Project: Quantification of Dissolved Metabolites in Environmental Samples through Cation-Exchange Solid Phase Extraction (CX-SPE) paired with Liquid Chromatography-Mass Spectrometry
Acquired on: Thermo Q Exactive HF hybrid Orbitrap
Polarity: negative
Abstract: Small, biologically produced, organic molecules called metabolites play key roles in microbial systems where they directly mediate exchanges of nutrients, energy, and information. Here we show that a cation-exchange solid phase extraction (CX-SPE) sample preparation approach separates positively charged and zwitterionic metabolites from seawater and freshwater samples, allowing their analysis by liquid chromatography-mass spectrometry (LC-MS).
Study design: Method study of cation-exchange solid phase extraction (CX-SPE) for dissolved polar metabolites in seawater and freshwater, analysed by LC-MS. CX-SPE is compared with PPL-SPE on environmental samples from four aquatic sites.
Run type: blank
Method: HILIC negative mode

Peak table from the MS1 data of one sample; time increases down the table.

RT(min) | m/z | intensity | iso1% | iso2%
1.90 | 96.969 | 4.7e4 | - | -
1.90 | 181.086 | 4.5e4 | - | -
1.90 | 126.055 | 3.9e4 | - | -
1.90 | 226.010 | 3.7e4 | - | -
1.90 | 195.067 | 3.6e4 | - | -
1.92 | 112.985 | 2.3e5 | - | -
1.92 | 108.019 | 2.0e5 | - | -
1.92 | 228.160 | 1.5e5 | - | -
1.92 | 104.024 | 1.3e5 | - | -
1.92 | 79.029 | 1.1e5 | - | -
1.92 | 158.046 | 1.0e5 | - | -
1.92 | 151.062 | 9.5e4 | - | -
1.92 | 164.082 | 8.8e4 | - | -
1.92 | 169.052 | 8.5e4 | - | -
1.92 | 76.003 | 7.3e4 | - | -
1.92 | 147.030 | 6.6e4 | - | -
1.92 | 153.022 | 5.4e4 | - | -
1.92 | 180.077 | 5.1e4 | - | -
1.92 | 187.081 | 4.8e4 | - | -
1.92 | 192.089 | 4.6e4 | - | -
1.92 | 160.070 | 4.4e4 | - | -
1.92 | 255.100 | 4.3e4 | - | -
1.92 | 139.112 | 4.0e4 | - | -
1.92 | 205.073 | 3.9e4 | - | -
1.92 | 68.995 | 3.7e4 | - | -
1.92 | 174.954 | 3.4e4 | - | -
1.93 | 108.056 | 2.4e5 | - | -
1.93 | 187.133 | 1.7e5 | - | -
1.93 | 94.040 | 1.1e5 | - | -
1.93 | 109.051 | 9.4e4 | - | -
1.93 | 174.067 | 8.7e4 | - | -
1.93 | 140.046 | 6.9e4 | - | -
1.93 | 191.057 | 5.6e4 | - | -
1.93 | 183.012 | 5.4e4 | - | -
1.93 | 231.124 | 5.2e4 | - | -
1.93 | 93.028 | 5.1e4 | - | -
1.93 | 164.065 | 5.0e4 | - | -
1.93 | 158.035 | 4.8e4 | - | -
1.93 | 223.073 | 4.6e4 | - | -
1.93 | 232.925 | 4.1e4 | - | -
1.93 | 126.066 | 4.1e4 | - | -
1.93 | 115.050 | 4.0e4 | - | -
1.93 | 170.046 | 3.8e4 | - | -
1.93 | 78.918 | 3.7e4 | - | -
1.93 | 242.105 | 3.6e4 | - | -
1.93 | 254.104 | 3.4e4 | - | -
1.95 | 184.991 | 2.7e5 | - | -
1.95 | 200.986 | 1.4e5 | - | -
1.95 | 141.091 | 1.1e5 | - | -
1.95 | 191.071 | 9.7e4 | - | -
1.95 | 184.109 | 4.8e4 | - | -
1.97 | 243.034 | 2.1e5 | - | -
1.97 | 155.071 | 2.0e5 | - | -
1.97 | 167.053 | 1.3e5 | - | -
1.97 | 120.045 | 1.1e5 | - | -
1.97 | 211.007 | 9.0e4 | - | -
1.97 | 312.012 | 5.9e4 | - | -
1.97 | 242.050 | 4.9e4 | - | -
1.97 | 122.024 | 4.6e4 | - | -
1.97 | 61.010 | 4.1e4 | - | -
1.98 | 125.096 | 7.1e4 | - | -
1.98 | 116.906 | 4.8e4 | - | -
2.00 | 111.044 | 1.2e5 | - | -
2.00 | 155.035 | 9.4e4 | - | -
2.00 | 296.143 | 9.0e4 | - | -
2.00 | 283.985 | 8.6e4 | - | -
2.01 | 237.077 | 2.4e5 | - | -
2.01 | 193.050 | 1.2e5 | - | -
2.01 | 149.024 | 1.1e5 | - | -
2.01 | 169.833 | 9.6e4 | - | -
2.01 | 199.733 | 7.9e4 | - | -
2.01 | 61.003 | 7.6e4 | - | -
2.01 | 198.285 | 7.2e4 | - | -
2.01 | 157.011 | 5.2e4 | - | -
2.01 | 221.082 | 3.6e4 | - | -
2.03 | 220.976 | 2.5e5 | - | -
2.03 | 410.095 | 2.2e5 | - | -
2.03 | 155.988 | 2.1e5 | - | -
2.03 | 372.973 | 1.5e5 | - | -
2.03 | 421.004 | 1.5e5 | - | -
2.03 | 260.982 | 1.1e5 | - | -
2.03 | 306.086 | 1.0e5 | - | -
2.03 | 117.018 | 8.4e4 | - | -
2.03 | 388.051 | 7.3e4 | - | -
2.03 | 167.836 | 7.2e4 | - | -
2.03 | 339.905 | 6.7e4 | - | -
2.03 | 306.076 | 6.7e4 | - | -
2.03 | 239.113 | 5.7e4 | - | -
2.03 | 450.951 | 5.1e4 | - | -
2.03 | 61.010 | 4.9e4 | - | -
2.03 | 179.034 | 3.8e4 | - | -
2.05 | 189.113 | 1.0e5 | - | -
2.05 | 153.006 | 9.4e4 | - | -
2.05 | 150.049 | 6.9e4 | - | -
2.05 | 256.966 | 6.5e4 | - | -
2.05 | 171.831 | 4.8e4 | - | -
2.05 | 147.019 | 4.8e4 | - | -
2.05 | 243.088 | 3.7e4 | - | -
2.06 | 180.033 | 1.8e5 | - | -
2.06 | 112.039 | 1.1e5 | - | -
2.06 | 150.001 | 9.4e4 | - | -
2.06 | 328.156 | 5.4e4 | - | -
2.06 | 111.008 | 3.5e4 | - | -
2.08 | 193.017 | 1.3e5 | - | -
2.08 | 258.044 | 8.2e4 | - | -
2.08 | 97.028 | 5.0e4 | - | -
2.08 | 91.039 | 4.4e4 | - | -
2.09 | 182.013 | 1.7e5 | - | -
2.09 | 215.997 | 1.4e5 | - | -
2.09 | 229.018 | 6.2e4 | - | -
2.09 | 257.240 | 4.7e4 | - | -
2.09 | 227.485 | 4.1e4 | - | -
2.11 | 239.002 | 2.3e5 | - | -
2.11 | 96.984 | 1.6e5 | - | -
2.11 | 172.991 | 1.2e5 | - | -
2.11 | 181.017 | 9.5e4 | - | -
2.11 | 186.113 | 9.0e4 | - | -
2.11 | 171.012 | 7.7e4 | - | -
2.11 | 420.170 | 5.3e4 | - | -
2.11 | 126.904 | 4.5e4 | - | -
2.12 | 131.070 | 2.5e5 | - | -
2.12 | 226.010 | 1.9e5 | - | -
2.12 | 214.145 | 1.2e5 | - | -
2.12 | 133.065 | 9.7e4 | - | -
2.14 | 163.039 | 1.1e5 | - | -
2.14 | 269.970 | 8.7e4 | - | -
2.14 | 196.007 | 7.6e4 | - | -
2.14 | 168.102 | 6.6e4 | - | -
2.14 | 182.020 | 4.1e4 | - | -
2.14 | 212.986 | 3.8e4 | - | -
2.15 | 123.067 | 1.9e5 | - | -
2.15 | 163.043 | 8.9e4 | - | -
2.15 | 61.027 | 8.5e4 | - | -
2.15 | 61.010 | 5.6e4 | - | -
2.15 | 174.055 | 4.9e4 | - | -
2.15 | 139.014 | 3.7e4 | - | -
2.17 | 185.990 | 1.5e5 | - | -
2.17 | 164.035 | 8.6e4 | - | -
2.17 | 61.007 | 4.7e4 | - | -
2.17 | 215.083 | 4.0e4 | - | -
2.17 | 254.104 | 3.5e4 | - | -
2.17 | 182.082 | 3.4e4 | - | -
2.19 | 213.023 | 2.4e5 | - | -
2.19 | 136.016 | 1.5e5 | - | -
2.19 | 151.092 | 1.0e5 | - | -
2.19 | 125.071 | 3.6e4 | - | -
2.20 | 100.960 | 1.1e5 | - | -
2.20 | 128.034 | 7.4e4 | - | -
2.20 | 152.071 | 6.6e4 | - | -
2.20 | 225.077 | 5.2e4 | - | -
2.22 | 149.024 | 2.6e5 | - | -
2.22 | 135.067 | 1.7e5 | - | -
2.22 | 134.071 | 1.6e5 | - | -
2.22 | 61.017 | 1.1e5 | - | -
2.22 | 174.970 | 7.6e4 | - | -
2.22 | 176.082 | 5.7e4 | - | -
2.22 | 126.030 | 5.7e4 | - | -
2.22 | 242.105 | 5.2e4 | - | -
2.22 | 100.003 | 4.7e4 | - | -
2.22 | 182.047 | 4.2e4 | - | -
2.22 | 269.104 | 3.8e4 | - | -
2.22 | 167.034 | 3.8e4 | - | -
2.22 | 93.017 | 3.6e4 | - | -
2.23 | 185.082 | 2.8e5 | - | -
2.23 | 65.997 | 2.4e5 | - | -
2.23 | 108.019 | 2.3e5 | - | -
2.23 | 162.078 | 2.0e5 | - | -
2.23 | 97.040 | 1.6e5 | - | -
2.23 | 67.029 | 1.6e5 | - | -
2.23 | 187.061 | 1.6e5 | - | -
2.23 | 104.024 | 1.5e5 | - | -
2.23 | 154.087 | 1.5e5 | - | -
2.23 | 74.990 | 1.4e5 | - | -
2.23 | 192.042 | 1.3e5 | - | -
2.23 | 109.051 | 1.2e5 | - | -
2.23 | 115.039 | 1.2e5 | - | -
2.23 | 227.093 | 1.2e5 | - | -
2.23 | 160.062 | 1.1e5 | - | -
2.23 | 79.029 | 1.1e5 | - | -
2.23 | 140.071 | 1.1e5 | - | -
2.23 | 201.077 | 1.1e5 | - | -
2.23 | 110.043 | 9.4e4 | - | -
2.23 | 149.076 | 8.8e4 | - | -
2.23 | 94.040 | 8.7e4 | - | -
2.23 | 84.019 | 8.7e4 | - | -
2.23 | 229.051 | 7.5e4 | - | -
2.23 | 227.480 | 7.1e4 | - | -
2.23 | 139.050 | 6.7e4 | - | -
2.23 | 151.051 | 6.4e4 | - | -
2.23 | 218.105 | 5.9e4 | - | -
2.23 | 187.073 | 5.5e4 | - | -
2.23 | 385.093 | 5.3e4 | - | -
2.23 | 108.044 | 5.1e4 | - | -
2.23 | 223.073 | 4.9e4 | - | -
2.23 | 178.073 | 4.8e4 | - | -
2.23 | 180.103 | 4.3e4 | - | -
2.23 | 241.085 | 4.2e4 | - | -
2.23 | 165.041 | 3.9e4 | - | -
2.23 | 239.093 | 3.8e4 | - | -
2.25 | 128.083 | 2.7e5 | - | -
2.25 | 119.049 | 2.7e5 | - | -
2.25 | 137.035 | 2.3e5 | - | -
2.25 | 113.023 | 2.1e5 | - | -
2.25 | 139.092 | 2.0e5 | - | -
2.25 | 257.176 | 2.0e5 | - | -
2.25 | 127.039 | 1.7e5 | - | -
2.25 | 155.071 | 1.6e5 | - | -
2.25 | 256.029 | 1.5e5 | - | -
2.25 | 166.081 | 1.5e5 | - | -
2.25 | 201.113 | 1.5e5 | - | -
2.25 | 161.082 | 1.4e5 | - | -
2.25 | 233.103 | 1.3e5 | - | -
2.25 | 192.066 | 1.3e5 | - | -
2.25 | 127.075 | 1.2e5 | - | -
2.25 | 215.092 | 1.1e5 | - | -
2.25 | 125.060 | 1.0e5 | - | -
2.25 | 224.093 | 1.0e5 | - | -
2.25 | 153.031 | 1.0e5 | - | -
2.25 | 97.065 | 9.4e4 | - | -
2.25 | 147.056 | 8.4e4 | - | -
2.25 | 113.060 | 8.2e4 | - | -
2.25 | 201.089 | 6.8e4 | - | -
2.25 | 150.055 | 6.4e4 | - | -
2.25 | 136.039 | 6.2e4 | - | -
2.25 | 172.097 | 6.0e4 | - | -
2.25 | 175.097 | 6.0e4 | - | -
2.25 | 205.050 | 5.6e4 | - | -
2.25 | 83.013 | 5.2e4 | - | -
2.25 | 116.071 | 5.0e4 | - | -
2.25 | 96.044 | 4.7e4 | - | -
2.25 | 126.055 | 4.6e4 | - | -
2.25 | 103.039 | 4.5e4 | - | -
2.25 | 205.073 | 4.5e4 | - | -
2.25 | 117.928 | 4.0e4 | - | -
2.25 | 214.109 | 4.0e4 | - | -
2.25 | 231.088 | 3.9e4 | - | -
2.25 | 97.028 | 3.8e4 | - | -
2.25 | 99.080 | 3.5e4 | - | -
2.25 | 240.089 | 3.4e4 | - | -
2.26 | 185.045 | 1.3e5 | - | -
2.26 | 170.082 | 1.3e5 | - | -
2.26 | 203.093 | 1.2e5 | - | -
2.26 | 141.055 | 1.1e5 | - | -
2.26 | 123.044 | 1.0e5 | - | -
2.26 | 211.097 | 9.4e4 | - | -
2.26 | 217.108 | 9.0e4 | - | -
2.26 | 83.049 | 8.9e4 | - | -
2.26 | 158.082 | 7.2e4 | - | -
2.26 | 197.154 | 6.1e4 | - | -
2.26 | 229.145 | 5.1e4 | - | -
2.26 | 230.105 | 4.7e4 | - | -
2.26 | 179.071 | 4.1e4 | - | -
2.28 | 168.030 | 1.1e5 | - | -
2.28 | 153.981 | 6.1e4 | - | -
2.28 | 159.030 | 6.0e4 | - | -
2.28 | 181.062 | 4.3e4 | - | -
2.28 | 110.939 | 3.9e4 | - | -
2.30 | 312.171 | 1.4e5 | - | -
2.30 | 184.109 | 7.1e4 | - | -
2.30 | 420.171 | 6.8e4 | - | -
2.30 | 178.054 | 6.4e4 | - | -
2.30 | 61.010 | 5.2e4 | - | -
2.30 | 101.035 | 5.0e4 | - | -
2.31 | 167.053 | 1.3e5 | - | -
2.31 | 243.088 | 4.9e4 | - | -
2.31 | 310.130 | 4.7e4 | - | -
2.31 | 436.166 | 3.7e4 | - | -
2.33 | 212.019 | 7.8e4 | - | -
2.33 | 227.476 | 5.5e4 | - | -
2.33 | 178.062 | 5.5e4 | - | -
2.34 | 119.024 | 1.3e5 | - | -
2.34 | 188.057 | 6.3e4 | - | -
2.34 | 96.969 | 4.7e4 | - | -
2.34 | 82.960 | 4.2e4 | - | -
2.34 | 132.019 | 3.8e4 | - | -
2.34 | 153.066 | 3.4e4 | - | -
2.36 | 227.129 | 1.6e5 | - | -
2.36 | 312.012 | 9.7e4 | - | -
2.36 | 118.050 | 3.6e4 | - | -
2.36 | 115.050 | 3.6e4 | - | -
2.37 | 133.991 | 5.9e4 | - | -
2.37 | 61.004 | 4.8e4 | - | -
2.37 | 99.008 | 3.4e4 | - | -
2.40 | 162.959 | 6.4e4 | - | -
2.42 | 151.006 | 7.3e4 | - | -
2.42 | 185.154 | 3.9e4 | - | -
2.42 | 238.072 | 3.6e4 | - | -
2.44 | 156.996 | 2.4e5 | 10 | -
2.44 | 114.935 | 2.0e5 | - | -
2.44 | 96.984 | 1.3e5 | - | -
2.44 | 170.060 | 9.3e4 | - | -
2.44 | 108.995 | 4.3e4 | - | -
2.44 | 155.946 | 3.8e4 | - | -
2.45 | 227.057 | 5.3e4 | - | -
2.47 | 257.940 | 4.3e4 | - | -
2.47 | 119.048 | 3.9e4 | - | -
2.48 | 61.027 | 8.4e4 | - | -
2.48 | 127.050 | 7.3e4 | - | -
2.48 | 227.465 | 5.5e4 | - | -
2.48 | 145.983 | 4.0e4 | - | -
2.48 | 103.029 | 3.9e4 | - | -
2.48 | 109.941 | 3.6e4 | - | -
2.48 | 112.014 | 3.5e4 | - | -
2.50 | 93.008 | 2.3e5 | - | -
2.50 | 125.035 | 1.1e5 | - | -
2.50 | 212.019 | 6.8e4 | - | -
2.50 | 126.030 | 3.9e4 | - | -
2.52 | 108.019 | 1.5e5 | - | -
2.52 | 167.053 | 1.1e5 | - | -
2.52 | 69.008 | 1.1e5 | - | -
2.52 | 135.030 | 6.3e4 | - | -
2.52 | 150.030 | 5.8e4 | - | -
2.52 | 61.036 | 5.5e4 | - | -
2.52 | 421.170 | 5.0e4 | - | -
2.52 | 87.019 | 4.7e4 | - | -
2.52 | 176.046 | 4.6e4 | - | -
2.52 | 265.157 | 3.5e4 | - | -
2.53 | 228.033 | 7.8e4 | - | -
2.53 | 228.932 | 4.0e4 | - | -
2.53 | 254.104 | 3.5e4 | - | -
2.53 | 61.011 | 3.4e4 | - | -
2.55 | 114.935 | 1.9e5 | - | -
2.55 | 393.009 | 3.7e4 | - | -
2.56 | 165.041 | 4.1e4 | - | -
2.56 | 208.043 | 3.5e4 | - | -
2.58 | 122.967 | 1.5e5 | - | -
2.58 | 155.946 | 4.8e4 | - | -
2.61 | 138.066 | 2.5e5 | - | -
2.61 | 161.046 | 1.2e5 | - | -
2.61 | 160.062 | 1.1e5 | - | -
2.61 | 200.057 | 6.3e4 | - | -
2.61 | 94.004 | 5.6e4 | - | -
2.61 | 162.030 | 3.7e4 | - | -
2.62 | 162.067 | 2.7e5 | - | -
2.62 | 189.078 | 2.7e5 | - | -
2.62 | 144.056 | 2.7e5 | - | -
2.62 | 146.072 | 2.7e5 | - | -
2.62 | 135.067 | 2.5e5 | - | -
2.62 | 198.078 | 2.5e5 | - | -
2.62 | 172.062 | 2.4e5 | - | -
2.62 | 116.024 | 2.2e5 | - | -
2.62 | 162.078 | 2.1e5 | - | -
2.62 | 89.013 | 2.0e5 | - | -
2.62 | 119.060 | 2.0e5 | - | -
2.62 | 184.062 | 1.9e5 | - | -
2.62 | 202.073 | 1.8e5 | - | -
2.62 | 149.046 | 1.8e5 | - | -
2.62 | 121.040 | 1.8e5 | - | -
2.62 | 190.073 | 1.7e5 | - | -
2.62 | 134.071 | 1.6e5 | - | -
2.62 | 146.035 | 1.6e5 | - | -
2.62 | 161.083 | 1.6e5 | - | -
2.62 | 200.094 | 1.5e5 | - | -
2.62 | 160.051 | 1.5e5 | - | -
2.62 | 174.078 | 1.5e5 | - | -
2.62 | 210.078 | 1.4e5 | - | -
2.62 | 225.089 | 1.4e5 | - | -
2.62 | 158.046 | 1.3e5 | - | -
2.62 | 237.090 | 1.3e5 | - | -
2.62 | 216.089 | 1.3e5 | - | -
2.62 | 156.056 | 1.3e5 | - | -
2.62 | 148.062 | 1.2e5 | - | -
2.62 | 158.072 | 1.1e5 | - | -
2.62 | 204.089 | 1.0e5 | - | -
2.62 | 155.035 | 9.8e4 | - | -
2.62 | 243.100 | 9.8e4 | - | -
2.62 | 191.093 | 9.7e4 | - | -
2.62 | 174.067 | 9.5e4 | - | -
2.62 | 227.105 | 9.1e4 | - | -
2.62 | 117.045 | 9.1e4 | - | -
2.62 | 122.071 | 9.0e4 | - | -
2.62 | 146.046 | 8.7e4 | - | -
2.62 | 151.062 | 8.7e4 | - | -
2.62 | 117.020 | 8.6e4 | - | -
2.62 | 251.105 | 8.4e4 | - | -
2.62 | 188.094 | 8.4e4 | - | -
2.62 | 199.073 | 8.4e4 | - | -
2.62 | 115.029 | 8.4e4 | - | -
2.62 | 218.105 | 7.5e4 | - | -
2.62 | 230.105 | 7.3e4 | - | -
2.62 | 229.084 | 7.0e4 | - | -
2.62 | 255.100 | 7.0e4 | - | -
2.62 | 205.073 | 6.9e4 | - | -
2.62 | 179.057 | 6.7e4 | - | -
2.62 | 187.073 | 6.5e4 | - | -
2.62 | 158.035 | 6.5e4 | - | -
2.62 | 138.030 | 6.4e4 | - | -
2.62 | 149.083 | 6.3e4 | - | -
2.62 | 176.057 | 6.2e4 | - | -
2.62 | 242.105 | 6.1e4 | - | -
2.62 | 215.105 | 6.0e4 | - | -
2.62 | 223.074 | 5.8e4 | - | -
2.62 | 76.003 | 5.7e4 | - | -
2.62 | 176.094 | 5.4e4 | - | -
2.62 | 172.070 | 5.3e4 | - | -
2.62 | 175.098 | 5.3e4 | - | -
2.62 | 240.089 | 5.1e4 | - | -
2.62 | 172.051 | 4.8e4 | - | -
2.62 | 227.460 | 4.6e4 | - | -
2.62 | 180.077 | 4.4e4 | - | -
